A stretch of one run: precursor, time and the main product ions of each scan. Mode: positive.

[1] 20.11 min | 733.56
{"ions": [[715.140, 100.0], [697.310, 31.1], [717.073, 27.6], [716.287, 23.0], [687.375, 22.7], [527.145, 21.2], [508.209, 20.8], [702.003, 19.4], [549.376, 16.8], [684.164, 14.9], [389.033, 14.5], [652.254, 14.3], [277.245, 13.9], [607.427, 13.9]]}

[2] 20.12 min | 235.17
{"ions": [[217.016, 100.0], [179.033, 52.0], [193.006, 28.9], [189.078, 22.4], [207.159, 19.5], [175.056, 14.4], [160.975, 11.2], [191.044, 10.2], [123.132, 9.1], [135.020, 7.3], [146.886, 7.1], [218.091, 7.1], [177.061, 7.0], [199.193, 6.7]]}

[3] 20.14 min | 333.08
{"ions": [[315.152, 100.0], [287.064, 21.5], [314.239, 19.1], [297.146, 15.2], [305.171, 14.5], [271.145, 10.0], [269.213, 7.6], [251.213, 6.3], [288.958, 5.6], [273.072, 5.2], [304.248, 4.3]]}

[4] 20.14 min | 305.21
{"ions": [[287.098, 100.0], [259.140, 13.7], [269.134, 9.6], [288.043, 9.0], [277.091, 8.5], [241.177, 5.1], [245.131, 4.8], [191.144, 3.3], [243.139, 3.2], [161.109, 3.2], [231.236, 3.0], [215.180, 2.5], [216.928, 2.4], [249.180, 2.4]]}

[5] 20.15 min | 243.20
{"ions": [[225.129, 100.0], [207.115, 18.7], [215.118, 6.2], [168.947, 5.1], [226.081, 5.1], [197.130, 4.6], [201.035, 4.3], [183.062, 4.2], [189.218, 3.2], [181.183, 2.3], [199.971, 2.1], [197.948, 2.1]]}

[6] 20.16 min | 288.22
{"ions": [[270.073, 100.0], [242.214, 22.4], [260.242, 19.7], [246.070, 15.9], [271.066, 14.7], [228.162, 9.4], [187.099, 7.3], [245.165, 7.0], [279.741, 6.3], [244.105, 6.2], [173.199, 5.4], [231.261, 4.8], [186.141, 4.7], [230.094, 4.6]]}

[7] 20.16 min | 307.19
{"ions": [[289.071, 100.0], [249.154, 37.2], [261.161, 18.7], [290.198, 15.2], [271.163, 12.6], [247.047, 8.5], [233.219, 8.3], [265.106, 6.9], [219.059, 5.4], [221.144, 4.9], [278.930, 4.2], [229.073, 4.0], [264.172, 3.8], [204.987, 3.5]]}

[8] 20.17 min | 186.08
{"ions": [[167.959, 100.0], [143.992, 30.7], [125.947, 18.2], [130.131, 8.7], [137.928, 7.8], [169.005, 5.7], [126.943, 5.5], [165.111, 5.1], [140.048, 3.6], [98.126, 3.1], [158.031, 2.8], [142.035, 2.5], [115.936, 2.4], [171.131, 2.0]]}

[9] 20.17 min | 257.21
{"ions": [[239.057, 100.0], [225.036, 65.6], [229.179, 19.2], [221.025, 16.7], [211.055, 10.0], [240.033, 8.0], [213.156, 7.5], [215.275, 6.5], [230.209, 5.8], [201.085, 4.7], [187.124, 4.2], [172.929, 4.1], [198.161, 3.5], [175.138, 3.4]]}

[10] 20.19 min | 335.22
{"ions": [[317.137, 100.0], [299.109, 19.2], [289.143, 18.0], [307.001, 6.7], [318.156, 5.6], [273.215, 5.6], [271.146, 4.3], [261.162, 4.1], [179.164, 3.7], [243.206, 3.6], [293.193, 3.5], [290.211, 3.4], [221.162, 3.3], [255.267, 3.2]]}

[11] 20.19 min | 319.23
{"ions": [[301.133, 100.0], [283.091, 39.0], [273.100, 21.1], [259.226, 6.9], [255.067, 6.8], [291.210, 5.5], [302.113, 5.3], [241.154, 5.2], [235.182, 4.9], [245.082, 4.2], [183.140, 4.1], [217.098, 3.9], [277.211, 3.8], [257.216, 3.7]]}

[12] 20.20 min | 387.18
{"ions": [[369.156, 100.0], [341.246, 16.3], [323.159, 15.3], [351.255, 14.8], [260.215, 7.9], [259.246, 7.7], [329.351, 7.7], [370.330, 7.0], [359.388, 6.7], [324.354, 6.4], [299.307, 6.3], [342.409, 5.5], [248.301, 5.1], [327.179, 4.9]]}

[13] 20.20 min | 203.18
{"ions": [[147.045, 100.0], [175.066, 50.2], [133.067, 46.4], [185.128, 35.3], [135.089, 19.3], [119.079, 13.9], [157.053, 10.9], [123.083, 8.5], [182.784, 8.1], [109.146, 7.3], [81.067, 5.8], [105.102, 5.7], [95.057, 5.5], [143.121, 5.4]]}

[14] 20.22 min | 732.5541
{"ions": [[714.925, 100.0], [714.130, 59.1], [621.392, 25.8], [703.941, 24.2], [634.342, 21.8], [495.312, 18.9], [396.827, 18.6], [696.342, 18.1], [613.472, 17.8], [533.429, 16.7], [688.342, 15.3], [647.405, 14.1], [454.430, 13.6], [569.084, 13.6]]}

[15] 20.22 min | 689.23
{"ions": [[671.291, 100.0], [644.592, 41.2], [489.161, 27.6], [670.076, 24.7], [554.506, 21.0], [429.158, 19.6], [643.946, 18.8], [625.128, 18.7], [652.701, 18.2], [616.993, 17.6], [672.366, 16.8], [318.979, 16.5], [233.106, 16.4], [645.337, 14.5]]}

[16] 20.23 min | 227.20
{"ions": [[209.097, 100.0], [190.989, 17.9], [199.113, 9.0], [171.098, 7.0], [185.073, 5.3], [180.964, 5.1], [212.100, 4.5], [167.000, 3.9], [209.968, 3.9], [156.941, 3.8], [149.126, 3.7], [195.036, 3.6], [183.185, 3.0], [143.094, 2.7]]}

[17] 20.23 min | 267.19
{"ions": [[249.077, 100.0], [221.223, 18.7], [193.037, 12.2], [231.190, 8.8], [225.047, 7.5], [239.089, 6.3], [235.125, 6.1], [250.161, 5.7], [207.185, 5.0], [203.115, 4.2], [119.047, 4.0], [223.108, 3.2], [139.186, 2.9], [197.013, 2.9]]}

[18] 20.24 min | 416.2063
{"ions": [[398.135, 100.0], [371.103, 70.6], [399.168, 55.5], [357.278, 24.2], [339.128, 22.8], [397.215, 18.1], [370.186, 14.1], [353.073, 12.9], [379.972, 8.3], [289.155, 7.5], [246.195, 7.4], [373.328, 7.0], [384.199, 6.9], [379.359, 6.9]]}

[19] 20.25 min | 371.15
{"ions": [[339.115, 100.0], [246.024, 82.5], [353.105, 49.6], [321.025, 19.0], [325.100, 8.0], [245.091, 7.6], [356.987, 4.5], [354.100, 4.4], [326.028, 4.3], [247.070, 4.0], [352.134, 4.0], [293.028, 3.2], [335.273, 3.1], [326.922, 2.6]]}

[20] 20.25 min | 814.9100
{"ions": [[770.591, 100.0], [398.394, 96.5], [778.768, 85.3], [797.109, 52.1], [652.528, 49.6], [769.568, 48.8], [564.555, 48.3], [796.376, 42.9], [698.881, 41.9], [595.158, 37.3], [468.978, 37.2], [688.231, 36.9], [784.304, 35.0], [443.141, 33.2]]}

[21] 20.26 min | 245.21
{"ions": [[226.982, 100.0], [213.088, 80.1], [217.037, 37.0], [185.057, 33.7], [203.095, 33.7], [202.145, 17.0], [228.084, 11.7], [199.229, 10.9], [163.172, 7.4], [183.183, 6.7], [156.975, 6.3], [201.106, 6.2], [170.971, 5.1], [167.075, 4.8]]}

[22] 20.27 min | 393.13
{"ions": [[375.107, 100.0], [268.017, 23.3], [374.243, 16.3], [365.150, 12.9], [361.026, 10.6], [393.126, 9.2], [357.129, 8.4], [348.065, 6.3], [265.184, 6.1], [347.167, 6.0], [335.227, 4.9], [349.172, 4.8], [331.152, 4.6], [209.016, 4.2]]}

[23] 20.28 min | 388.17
{"ions": [[371.033, 100.0], [339.171, 29.0], [370.228, 26.4], [342.283, 5.6], [343.249, 5.2], [246.127, 4.7], [353.237, 4.2], [245.118, 4.0], [352.187, 3.6], [321.175, 3.2], [344.176, 2.8], [378.684, 2.6], [360.232, 2.2], [357.258, 2.1]]}

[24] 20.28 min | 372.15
{"ions": [[246.046, 100.0], [340.124, 59.9], [339.053, 54.4], [247.052, 41.2], [354.198, 33.8], [353.134, 26.6], [327.213, 11.1], [322.158, 8.6], [245.072, 7.3], [358.161, 7.0], [326.154, 6.2], [325.266, 6.1], [355.088, 5.6], [309.178, 5.2]]}

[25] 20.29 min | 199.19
{"ions": [[181.028, 100.0], [156.969, 43.1], [171.180, 24.3], [106.848, 17.1], [82.988, 16.5], [98.013, 14.8], [162.925, 14.5], [93.977, 13.1], [136.019, 9.9], [110.894, 9.5], [131.118, 8.9], [113.988, 8.8], [181.878, 8.4], [68.895, 8.4]]}

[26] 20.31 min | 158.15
{"ions": [[101.994, 100.0], [140.024, 32.4], [115.973, 12.2], [56.985, 8.5], [130.130, 6.6], [97.981, 5.6], [140.947, 5.5], [88.048, 3.6], [74.030, 3.6], [117.120, 3.0], [112.075, 2.8], [143.027, 2.3], [71.974, 2.0], [142.057, 2.0]]}

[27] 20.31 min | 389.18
{"ions": [[371.133, 100.0], [372.057, 37.6], [353.115, 13.8], [340.194, 10.9], [343.170, 9.2], [261.172, 5.7], [345.300, 5.3], [361.301, 5.0], [291.292, 4.7], [347.126, 4.4], [262.052, 4.3], [329.237, 4.3], [326.974, 3.6], [344.147, 3.5]]}

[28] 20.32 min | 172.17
{"ions": [[130.070, 100.0], [116.000, 34.5], [153.977, 11.6], [88.958, 10.6], [89.960, 5.8], [130.922, 5.7], [155.073, 3.9], [144.029, 3.6], [59.901, 3.4], [126.056, 3.3], [111.998, 3.1], [88.079, 3.0]]}

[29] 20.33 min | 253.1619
{"ions": [[235.075, 100.0], [203.098, 81.1], [147.027, 40.6], [181.005, 31.4], [219.069, 31.3], [201.116, 25.2], [204.061, 22.2], [163.082, 21.6], [197.111, 20.8], [135.014, 17.6], [195.019, 17.4], [121.006, 14.9], [149.158, 13.4], [161.085, 12.8]]}

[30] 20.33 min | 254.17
{"ions": [[236.140, 100.0], [204.162, 63.2], [220.103, 27.2], [182.196, 25.8], [162.042, 25.7], [148.138, 21.7], [237.077, 17.0], [147.059, 16.6], [212.113, 14.1], [198.200, 12.9], [164.012, 12.2], [180.108, 10.0], [194.172, 9.9], [178.074, 9.8]]}

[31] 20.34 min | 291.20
{"ions": [[273.065, 100.0], [231.148, 17.9], [263.122, 15.1], [245.137, 12.1], [255.106, 11.8], [248.876, 11.7], [227.005, 7.8], [274.072, 7.7], [235.219, 7.3], [215.006, 5.9], [247.233, 5.4], [276.336, 4.9], [248.105, 4.9], [190.962, 4.8]]}

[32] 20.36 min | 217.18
{"ions": [[199.062, 100.0], [175.066, 39.2], [189.217, 23.4], [175.951, 18.1], [161.013, 15.9], [200.012, 12.9], [111.075, 9.9], [173.109, 8.7], [135.046, 7.9], [171.069, 7.2], [156.973, 7.1], [142.962, 6.7], [202.166, 5.7], [158.990, 5.2]]}

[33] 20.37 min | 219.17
{"ions": [[201.039, 100.0], [203.069, 52.5], [177.060, 50.0], [191.146, 34.6], [173.130, 16.7], [161.154, 13.6], [147.108, 11.9], [163.078, 10.1], [169.060, 8.8], [175.225, 8.5], [202.158, 8.3], [145.173, 7.6], [159.095, 7.1], [192.176, 6.8]]}

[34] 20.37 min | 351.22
{"ions": [[333.021, 100.0], [305.026, 36.7], [315.186, 20.7], [221.245, 13.6], [277.145, 12.0], [332.136, 8.9], [291.083, 8.0], [319.093, 6.9], [307.202, 6.4], [323.141, 6.1], [273.070, 5.2], [289.248, 5.2], [287.261, 4.9], [264.907, 4.9]]}

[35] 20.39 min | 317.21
{"ions": [[299.097, 100.0], [271.219, 18.1], [275.199, 12.9], [281.166, 8.6], [300.023, 7.8], [243.114, 6.6], [273.216, 5.8], [261.174, 5.6], [289.158, 4.0], [257.107, 3.4], [213.044, 3.4], [203.110, 3.2], [207.104, 2.9], [147.091, 2.8]]}

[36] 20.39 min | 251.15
{"ions": [[233.061, 100.0], [205.078, 54.7], [190.961, 51.6], [200.970, 22.6], [179.018, 18.6], [200.112, 18.4], [223.176, 15.4], [163.040, 10.5], [177.026, 10.2], [206.953, 9.1], [209.127, 8.7], [148.991, 7.9], [175.056, 7.5], [232.080, 7.1]]}

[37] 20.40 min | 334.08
{"ions": [[316.204, 100.0], [315.083, 72.7], [272.186, 21.0], [288.137, 20.8], [317.136, 12.5], [274.898, 11.6], [289.175, 10.9], [306.247, 10.8], [297.310, 10.7], [287.223, 9.9], [298.196, 9.1], [273.002, 8.7], [290.238, 8.3], [249.054, 8.2]]}

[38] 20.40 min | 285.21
{"ions": [[267.119, 100.0], [249.162, 17.0], [239.064, 10.4], [257.279, 10.3], [215.202, 5.7], [243.084, 5.5], [268.234, 4.5], [211.143, 4.4], [229.147, 4.1], [181.094, 3.8], [241.188, 3.7], [242.215, 3.4], [247.189, 3.3], [203.195, 3.2]]}

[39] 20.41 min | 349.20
{"ions": [[331.087, 100.0], [303.288, 15.1], [313.129, 13.5], [317.169, 8.6], [288.956, 8.4], [285.312, 6.9], [332.349, 5.9], [330.332, 5.8], [291.237, 5.3], [304.917, 5.1], [259.244, 4.3], [304.243, 4.0], [271.156, 3.9], [268.139, 3.6]]}

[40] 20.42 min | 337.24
{"ions": [[319.135, 100.0], [301.170, 25.7], [291.241, 16.4], [293.209, 8.6], [275.142, 6.9], [245.180, 6.2], [279.240, 5.9], [309.285, 5.6], [292.254, 5.5], [278.140, 5.0], [305.050, 4.1], [328.122, 3.8], [277.316, 3.7], [307.168, 3.6]]}

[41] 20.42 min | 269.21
{"ions": [[251.091, 100.0], [223.050, 21.0], [194.994, 14.8], [233.128, 12.6], [213.042, 11.5], [241.081, 9.1], [227.173, 8.6], [209.030, 7.2], [225.094, 6.9], [251.900, 5.6], [167.024, 3.7], [173.051, 3.7], [236.990, 3.6], [224.044, 3.1]]}

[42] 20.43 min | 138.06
{"ions": [[95.921, 100.0], [96.877, 47.4], [110.035, 21.2], [119.942, 19.0], [121.118, 4.6], [68.984, 4.1], [82.095, 4.0], [80.038, 3.7], [123.018, 3.3]]}

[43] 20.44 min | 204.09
{"ions": [[185.989, 100.0], [126.020, 62.0], [167.948, 32.6], [137.984, 10.6], [161.989, 9.4], [176.138, 8.5], [144.086, 6.1], [83.895, 3.3], [158.123, 3.2], [121.127, 3.1], [189.153, 2.9], [161.119, 2.8], [145.092, 2.4], [147.168, 2.4]]}

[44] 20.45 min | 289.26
{"ions": [[271.114, 100.0], [106.000, 62.3], [228.204, 26.0], [227.131, 24.2], [107.003, 21.8], [243.104, 14.5], [87.975, 11.4], [252.894, 9.5], [271.958, 8.0], [261.110, 6.2], [270.302, 6.0], [229.040, 5.8], [245.065, 5.7], [225.075, 5.5]]}

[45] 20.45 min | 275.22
{"ions": [[257.012, 100.0], [225.079, 33.6], [229.077, 18.0], [247.185, 9.0], [258.154, 8.6], [215.117, 6.8], [238.955, 5.8], [230.975, 5.3], [219.057, 5.0], [230.181, 4.0], [242.824, 3.8], [207.215, 3.5], [201.236, 3.3], [233.081, 3.2]]}

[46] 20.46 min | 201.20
{"ions": [[159.095, 100.0], [183.157, 96.6], [173.027, 38.8], [145.148, 34.8], [158.149, 29.9], [159.957, 27.1], [71.966, 25.6], [140.979, 24.7], [155.906, 17.2], [144.060, 16.5], [155.094, 16.5], [186.082, 15.3], [86.000, 13.8], [84.974, 13.6]]}

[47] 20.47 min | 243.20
{"ions": [[225.130, 100.0], [207.101, 68.5], [189.102, 9.4], [215.035, 5.1], [197.098, 3.5], [225.918, 3.2], [201.063, 2.9], [169.037, 2.5]]}

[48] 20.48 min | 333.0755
{"ions": [[315.108, 100.0], [297.104, 21.8], [287.026, 13.9], [305.174, 11.6], [314.226, 8.6], [269.276, 8.0], [289.147, 6.4], [270.987, 5.8], [288.054, 4.7], [273.061, 4.4], [272.258, 4.4], [245.126, 3.6], [275.272, 3.5], [301.044, 3.2]]}

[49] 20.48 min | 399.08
{"ions": [[381.020, 100.0], [380.233, 16.8], [271.082, 16.6], [353.032, 15.5], [354.180, 14.1], [253.071, 13.0], [363.092, 9.3], [254.182, 7.3], [225.158, 6.5], [355.032, 6.1], [272.106, 5.0], [335.103, 3.8], [321.246, 3.5], [371.426, 3.3]]}

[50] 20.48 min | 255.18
{"ions": [[237.128, 100.0], [151.022, 36.5], [205.118, 35.2], [109.007, 13.0], [199.075, 12.7], [94.949, 12.2], [164.941, 10.7], [149.183, 9.4], [137.016, 8.0], [135.011, 6.0], [163.081, 4.6], [219.141, 4.4], [195.110, 4.3], [123.085, 4.1]]}

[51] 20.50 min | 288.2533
{"ions": [[105.909, 100.0], [227.169, 62.3], [270.187, 35.6], [88.000, 24.0], [242.136, 4.1], [271.127, 3.5], [244.195, 2.3]]}

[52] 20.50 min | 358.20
{"ions": [[312.136, 100.0], [340.043, 47.7], [232.134, 12.3], [339.144, 8.3], [341.071, 5.1], [313.123, 4.8], [215.060, 3.4], [184.123, 3.3], [169.157, 2.4], [314.266, 2.3]]}

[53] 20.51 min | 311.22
{"ions": [[293.054, 100.0], [311.218, 18.5], [275.144, 11.8], [265.015, 10.9], [237.047, 6.7], [293.997, 5.9], [283.251, 5.6], [239.156, 3.9], [267.123, 3.3], [211.015, 3.2], [268.212, 3.1], [269.249, 3.1], [187.083, 3.1], [254.946, 3.0]]}

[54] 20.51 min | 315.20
{"ions": [[297.034, 100.0], [269.042, 27.1], [279.100, 15.5], [255.155, 14.3], [287.132, 12.9], [251.008, 9.5], [258.994, 8.8], [241.125, 7.7], [285.224, 6.4], [203.055, 5.3], [141.984, 5.2], [273.116, 5.1], [283.126, 5.0], [225.226, 4.9]]}

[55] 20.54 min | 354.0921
{"ions": [[337.023, 100.0], [337.952, 52.7], [210.097, 19.0], [174.074, 18.3], [336.197, 17.3], [209.116, 16.3], [192.124, 12.1], [191.033, 8.6], [309.007, 7.2], [319.034, 5.3], [313.022, 4.7], [295.081, 3.8], [227.998, 2.9], [310.087, 2.9]]}

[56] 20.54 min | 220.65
{"ions": [[161.118, 100.0], [203.103, 55.9], [202.088, 35.2], [179.169, 29.2], [193.241, 15.0], [175.177, 14.3], [163.054, 13.9], [133.123, 12.3], [204.179, 12.1], [177.223, 11.1], [174.205, 9.8], [185.084, 9.4], [178.156, 9.1], [176.027, 8.1]]}

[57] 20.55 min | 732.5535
{"ions": [[714.539, 100.0], [713.937, 58.4], [504.500, 41.9], [685.710, 35.9], [715.363, 35.5], [511.412, 33.2], [689.218, 30.2], [650.415, 29.8], [571.314, 24.9], [687.786, 18.3], [699.902, 18.3], [694.598, 16.8], [444.321, 15.1], [688.360, 13.9]]}

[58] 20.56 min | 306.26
{"ions": [[288.136, 100.0], [289.032, 53.8], [270.208, 15.6], [260.160, 12.0], [261.063, 9.6], [246.057, 6.9], [264.107, 6.1], [278.080, 5.8], [249.124, 5.3], [262.212, 4.6], [247.033, 4.4], [279.264, 4.3], [144.841, 4.1], [232.152, 4.0]]}

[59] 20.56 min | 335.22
{"ions": [[317.098, 100.0], [289.037, 17.9], [299.082, 17.2], [318.210, 7.1], [274.994, 5.6], [290.105, 5.1], [278.944, 5.1], [291.264, 5.0], [271.237, 4.3], [307.174, 4.3], [233.173, 4.1], [293.082, 3.2], [207.069, 3.1], [278.077, 2.6]]}

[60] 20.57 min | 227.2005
{"ions": [[191.072, 100.0], [209.047, 29.2], [94.997, 5.1], [127.023, 5.0], [171.090, 4.5], [199.143, 4.1], [151.187, 3.8], [135.129, 3.6], [98.923, 3.4], [108.924, 2.7], [167.996, 2.6], [125.075, 2.5], [185.071, 2.5]]}

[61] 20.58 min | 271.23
{"ions": [[253.087, 100.0], [225.080, 77.6], [214.968, 19.3], [229.059, 18.0], [243.077, 17.3], [235.251, 16.1], [202.978, 11.7], [254.090, 10.9], [210.993, 10.3], [239.135, 9.6], [201.112, 9.0], [227.239, 8.3], [207.089, 6.6], [161.093, 5.6]]}

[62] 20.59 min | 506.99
{"ions": [[489.036, 100.0], [488.354, 66.3], [461.013, 40.0], [471.262, 25.6], [379.058, 15.7], [463.261, 13.4], [470.263, 10.9], [460.310, 10.1], [309.051, 10.1], [283.996, 8.7], [490.281, 8.6], [426.319, 8.5], [479.320, 8.4], [386.186, 7.7]]}

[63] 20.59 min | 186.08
{"ions": [[167.993, 100.0], [143.953, 37.7], [125.969, 35.5], [138.030, 6.9], [140.133, 6.2], [123.987, 4.8], [157.995, 4.6], [169.096, 3.6], [97.894, 3.3], [59.975, 2.7]]}

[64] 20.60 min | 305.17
{"ions": [[287.071, 100.0], [259.125, 14.6], [277.078, 11.7], [269.227, 9.1], [231.062, 6.5], [288.140, 6.5], [261.208, 6.2], [286.277, 5.7], [233.186, 5.0], [247.179, 4.6], [243.150, 4.5], [205.154, 4.5], [273.193, 4.3], [241.089, 4.0]]}

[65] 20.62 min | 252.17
{"ions": [[181.991, 100.0], [183.030, 30.7], [195.085, 14.1], [181.100, 11.1], [196.058, 11.0], [234.078, 8.7], [206.082, 2.9], [163.034, 2.8], [191.120, 2.6], [191.997, 2.2]]}

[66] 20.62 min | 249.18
{"ions": [[231.079, 100.0], [203.025, 19.3], [221.138, 17.4], [189.057, 9.8], [207.190, 8.6], [193.050, 6.6], [231.961, 5.6], [175.123, 5.1], [213.178, 4.8], [165.024, 4.1], [205.167, 3.3], [192.210, 2.9], [204.259, 2.9], [177.139, 2.8]]}

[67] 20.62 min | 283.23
{"ions": [[265.128, 100.0], [249.052, 20.5], [237.040, 11.0], [247.073, 8.6], [265.955, 6.7], [255.233, 6.4], [223.118, 5.7], [227.168, 4.9], [251.079, 4.9], [185.149, 4.8], [199.239, 4.7], [266.906, 3.7], [221.077, 3.5], [187.148, 3.2]]}

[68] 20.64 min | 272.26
{"ions": [[254.105, 100.0], [240.135, 22.5], [230.082, 12.7], [227.278, 12.5], [255.085, 12.4], [236.183, 10.1], [212.089, 10.1], [228.021, 8.4], [216.015, 6.7], [225.999, 6.1], [244.223, 5.4], [231.162, 5.3], [151.125, 4.7], [229.233, 4.0]]}

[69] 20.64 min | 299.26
{"ions": [[281.043, 100.0], [235.188, 43.3], [253.180, 42.8], [217.126, 15.4], [239.153, 12.6], [271.070, 12.0], [282.049, 10.7], [257.002, 9.6], [225.132, 9.1], [254.085, 7.3], [263.005, 7.0], [255.198, 5.7], [197.050, 5.7], [226.948, 4.8]]}

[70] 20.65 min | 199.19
{"ions": [[181.039, 100.0], [182.157, 33.9], [156.999, 27.9], [171.171, 25.3], [164.148, 24.2], [129.058, 13.0], [163.031, 11.1], [96.887, 10.3], [111.066, 10.0], [184.204, 9.8], [108.068, 9.8], [106.885, 9.1], [143.124, 8.7], [113.871, 7.5]]}

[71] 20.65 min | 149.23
{"ions": [[120.957, 100.0], [107.003, 69.2], [130.981, 23.1], [93.079, 14.6], [108.037, 11.5], [122.086, 9.4], [133.154, 4.7], [82.978, 3.4], [134.037, 2.8], [104.953, 2.3], [69.098, 2.0]]}

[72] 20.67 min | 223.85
{"ions": [[205.079, 100.0], [163.060, 65.0], [206.054, 64.8], [177.011, 64.4], [182.944, 34.6], [164.969, 26.5], [178.115, 23.8], [195.093, 23.4], [149.034, 18.1], [180.986, 14.7], [187.044, 12.1], [179.111, 11.9], [164.160, 9.9], [195.990, 9.2]]}

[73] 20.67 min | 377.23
{"ions": [[359.099, 100.0], [358.272, 21.3], [341.128, 14.9], [360.226, 14.4], [317.260, 14.3], [345.096, 9.3], [331.198, 8.3], [334.012, 5.7], [349.225, 5.3], [340.218, 5.2], [301.278, 5.1], [303.126, 5.0], [333.288, 4.9], [264.156, 4.7]]}

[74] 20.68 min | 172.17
{"ions": [[130.021, 100.0], [115.988, 50.6], [153.985, 17.9], [88.953, 13.2], [89.998, 11.4], [154.967, 8.1], [130.954, 6.7], [113.100, 5.5], [112.003, 5.5], [144.089, 5.4], [126.026, 4.4], [157.090, 3.5], [72.025, 3.4], [110.003, 2.7]]}

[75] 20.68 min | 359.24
{"ions": [[341.144, 100.0], [323.158, 20.8], [315.071, 14.3], [299.165, 14.0], [313.301, 10.8], [342.199, 9.7], [297.247, 8.6], [231.277, 6.5], [287.219, 5.7], [314.180, 5.6], [331.199, 4.9], [285.239, 4.8], [297.988, 4.3], [340.023, 4.2]]}

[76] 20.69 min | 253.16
{"ions": [[235.062, 100.0], [203.180, 81.2], [100.936, 27.5], [191.219, 17.5], [147.112, 16.3], [149.146, 15.3], [183.020, 12.5], [163.163, 12.5], [204.169, 11.8], [121.090, 11.3], [132.987, 10.3], [207.075, 9.6], [181.145, 9.4], [107.034, 8.4]]}

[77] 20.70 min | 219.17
{"ions": [[203.089, 100.0], [201.027, 11.6], [177.036, 3.3], [175.148, 2.8], [202.065, 2.2], [160.970, 2.1]]}

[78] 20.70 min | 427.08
{"ions": [[409.244, 100.0], [408.179, 63.4], [370.831, 52.7], [381.142, 27.0], [269.158, 17.4], [382.204, 12.9], [391.292, 10.8], [390.093, 10.2], [362.920, 9.1], [383.088, 8.8], [390.766, 8.0], [241.112, 7.4], [398.980, 6.9], [280.982, 6.5]]}

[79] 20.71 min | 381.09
{"ions": [[363.049, 100.0], [235.209, 16.1], [345.150, 11.6], [353.037, 8.4], [336.292, 8.0], [254.084, 6.4], [335.238, 5.7], [253.247, 5.6], [323.241, 5.3], [301.152, 5.2], [236.224, 4.9], [321.199, 4.5], [339.190, 4.3], [362.118, 3.5]]}

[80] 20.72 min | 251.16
{"ions": [[194.985, 100.0], [233.067, 71.3], [182.035, 66.2], [191.008, 29.2], [205.042, 27.8], [163.005, 9.0], [200.110, 8.8], [178.977, 8.7], [138.885, 7.5], [180.940, 7.3], [234.154, 6.1], [209.021, 6.0], [201.108, 5.8], [123.011, 5.2]]}

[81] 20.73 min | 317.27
{"ions": [[299.132, 100.0], [271.178, 14.8], [257.281, 6.2], [281.203, 5.3], [289.053, 5.0], [300.038, 4.8], [189.194, 4.3], [273.050, 3.6], [243.190, 3.4], [239.203, 3.1], [258.119, 2.9], [241.163, 2.9], [185.192, 2.5], [255.231, 2.4]]}

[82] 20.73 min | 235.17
{"ions": [[217.068, 100.0], [179.069, 65.3], [207.048, 55.1], [235.173, 49.6], [167.135, 36.8], [165.031, 25.3], [175.135, 20.9], [189.146, 16.7], [193.074, 14.2], [163.093, 13.8], [177.054, 11.3], [161.071, 10.8], [217.907, 9.2], [199.105, 8.4]]}

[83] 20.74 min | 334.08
{"ions": [[316.158, 100.0], [315.221, 51.0], [288.137, 29.2], [289.122, 23.1], [297.305, 17.3], [271.143, 14.6], [290.270, 14.4], [298.296, 12.6], [287.087, 10.6], [273.319, 9.5], [317.165, 9.2], [272.093, 8.9], [274.209, 8.6], [306.224, 8.4]]}

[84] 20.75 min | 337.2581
{"ions": [[319.100, 100.0], [301.051, 26.5], [291.284, 23.7], [320.093, 23.2], [277.053, 13.3], [272.999, 11.0], [293.291, 11.0], [305.099, 9.5], [175.039, 9.3], [294.246, 6.5], [283.150, 5.1], [281.191, 4.9], [191.098, 4.4], [102.987, 4.2]]}

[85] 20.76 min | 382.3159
{"ions": [[364.050, 100.0], [175.028, 74.7], [365.209, 31.3], [337.059, 30.0], [335.931, 20.6], [319.147, 20.3], [338.002, 17.0], [354.136, 13.8], [352.111, 11.3], [295.292, 10.1], [340.231, 9.9], [346.352, 8.7], [338.808, 8.6], [322.349, 8.6]]}

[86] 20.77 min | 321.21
{"ions": [[303.120, 100.0], [275.070, 24.5], [285.267, 16.2], [277.135, 10.3], [289.175, 6.2], [276.194, 5.2], [195.210, 5.0], [261.163, 4.8], [207.142, 4.0], [304.289, 3.9], [203.112, 3.5], [201.142, 3.4], [250.972, 2.9], [243.303, 2.8]]}

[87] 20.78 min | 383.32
{"ions": [[365.131, 100.0], [337.112, 12.3], [347.209, 10.5], [354.994, 6.2], [255.109, 6.0], [329.115, 5.6], [366.317, 5.5], [319.075, 5.4], [174.982, 5.0], [325.136, 5.0], [351.109, 5.0], [365.810, 4.3], [337.873, 4.3], [283.032, 4.3]]}

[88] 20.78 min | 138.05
{"ions": [[95.959, 100.0], [96.965, 35.6], [109.955, 24.6], [120.079, 18.6], [122.912, 12.5], [109.038, 9.1], [91.950, 2.7], [72.880, 2.3], [68.027, 2.2], [84.048, 2.1]]}

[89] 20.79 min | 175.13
{"ions": [[157.188, 100.0], [133.885, 91.7], [147.161, 89.6], [133.076, 76.4], [119.003, 33.4], [102.959, 26.7], [130.930, 25.6], [129.152, 18.1], [139.024, 13.6], [160.173, 12.8], [69.074, 11.9], [115.973, 11.1], [161.148, 10.7], [121.159, 10.6]]}

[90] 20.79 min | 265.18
{"ions": [[247.076, 100.0], [209.159, 35.5], [191.062, 26.1], [219.258, 24.0], [135.074, 10.5], [195.052, 10.2], [229.247, 7.8], [205.212, 7.8], [167.094, 7.2], [149.136, 6.3], [248.156, 5.4], [187.181, 5.4], [232.993, 5.2], [223.191, 4.7]]}

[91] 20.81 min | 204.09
{"ions": [[185.962, 100.0], [125.987, 66.2], [167.964, 38.6], [138.088, 11.7], [162.083, 9.9], [176.139, 5.2], [189.166, 5.0], [158.025, 4.4], [143.953, 3.7], [134.166, 3.5], [175.145, 3.1], [148.141, 3.0], [161.110, 2.8], [83.948, 2.1]]}

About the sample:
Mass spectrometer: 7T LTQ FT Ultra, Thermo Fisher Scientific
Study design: Dissolved organic matter in reef seawater was profiled to test how sponge metabolism changes its composition. Seawater entering (inhalant) and exiting (exhalent) two Caribbean sponge species was compared with off reef seawater.
Method: reverse phase LC, positive ESI, FT-ICR
Run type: pooled QC
Project: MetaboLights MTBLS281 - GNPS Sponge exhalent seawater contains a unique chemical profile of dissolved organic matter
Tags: Coral reef sea water
Repository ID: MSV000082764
